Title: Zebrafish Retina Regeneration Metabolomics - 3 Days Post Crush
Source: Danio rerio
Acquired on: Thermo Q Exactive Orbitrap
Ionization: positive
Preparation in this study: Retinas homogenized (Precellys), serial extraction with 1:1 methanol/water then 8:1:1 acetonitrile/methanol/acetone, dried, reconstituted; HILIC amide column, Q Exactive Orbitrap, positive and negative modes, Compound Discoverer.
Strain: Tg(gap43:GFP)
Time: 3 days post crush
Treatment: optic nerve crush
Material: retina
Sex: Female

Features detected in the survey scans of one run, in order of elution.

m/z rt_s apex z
139.098 319 2.3e6 1
214.034 319 1.5e6 -
163.098 319 6.3e5 -
145.047 319 6.0e5 -
271.958 319 5.8e5 -
112.896 319 5.5e5 -
145.045 319 4.5e5 -
113.030 319 3.6e5 -
87.730 319 2.8e5 -
140.082 319 2.7e5 -
251.185 319 2.5e5 -
195.123 319 2.3e5 -
200.139 319 2.2e5 -
114.893 319 2.0e5 -
87.732 319 1.6e5 -
284.294 319 1.6e5 -
166.951 320 2.9e6 -
323.225 320 5.1e5 -
84.912 320 4.8e5 -
225.970 320 3.7e5 -
168.949 320 3.3e5 -
247.057 320 2.7e5 -
250.912 320 2.7e5 -
216.032 320 2.5e5 -
214.089 320 2.2e5 -
160.108 320 1.9e5 -
334.873 321 6.7e5 -
259.166 321 5.2e5 -
586.757 321 2.6e5 -
104.053 321 2.3e5 -
150.058 322 2.2e6 1
133.032 322 6.0e5 -
155.075 322 4.1e5 -
256.094 322 3.4e5 -
86.909 322 2.5e5 -
241.129 322 1.7e5 -
124.923 323 3.3e6 1
152.022 323 1.9e5 -
259.155 324 1.7e6 1
138.091 324 1.1e6 1
628.690 324 2.7e5 -
248.150 324 1.7e5 -
282.119 324 1.5e5 -
320.075 324 1.5e5 -
458.769 325 1.4e6 -
255.063 325 1.0e6 1
209.170 325 7.8e5 -
460.768 325 6.2e5 -
243.099 325 5.3e5 1
374.808 325 5.2e5 1
626.692 325 4.6e5 -
173.057 325 3.8e5 -
878.576 325 2.9e5 1
964.535 325 2.2e5 -
299.198 325 2.0e5 -
122.927 325 1.6e5 -
429.240 325 1.4e5 1
542.731 326 1.9e6 1
138.102 326 1.4e6 -
710.654 326 4.0e5 -
794.615 326 3.5e5 1
158.117 326 2.8e5 -
712.651 326 2.6e5 -
294.843 326 2.3e5 -
962.537 326 1.9e5 1
546.727 326 1.9e5 -
313.214 326 1.6e5 -
115.087 328 1.0e6 1
153.042 328 4.7e5 -
160.097 328 4.1e5 -
198.053 328 2.3e5 -
109.076 329 2.5e6 1
152.118 329 3.9e5 -
160.108 329 1.7e5 -
241.051 329 1.6e5 -
139.100 330 8.8e5 -
182.081 331 1.0e6 1
171.005 331 7.5e5 -
174.112 331 6.1e5 -
134.081 331 3.3e5 -
425.915 331 1.9e5 -
136.076 331 1.9e5 -
181.145 331 1.7e5 -
293.053 332 2.4e6 1
281.106 332 9.0e5 1
161.011 332 7.1e5 -
274.131 332 7.0e5 -
133.050 332 5.6e5 -
256.094 332 4.2e5 -
318.191 332 3.2e5 -
165.055 332 2.9e5 -
124.052 332 2.7e5 -
526.757 332 1.7e5 -
115.039 332 1.6e5 -
106.029 332 1.5e5 -
73.029 332 1.5e5 -
204.134 334 7.0e5 1
257.993 334 4.8e5 1
140.038 334 2.0e5 -
442.796 334 1.7e5 -
